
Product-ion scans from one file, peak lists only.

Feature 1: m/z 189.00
41.0000 (34), 70.0000 (22), 95.0000 (100), 139.0000 (68)
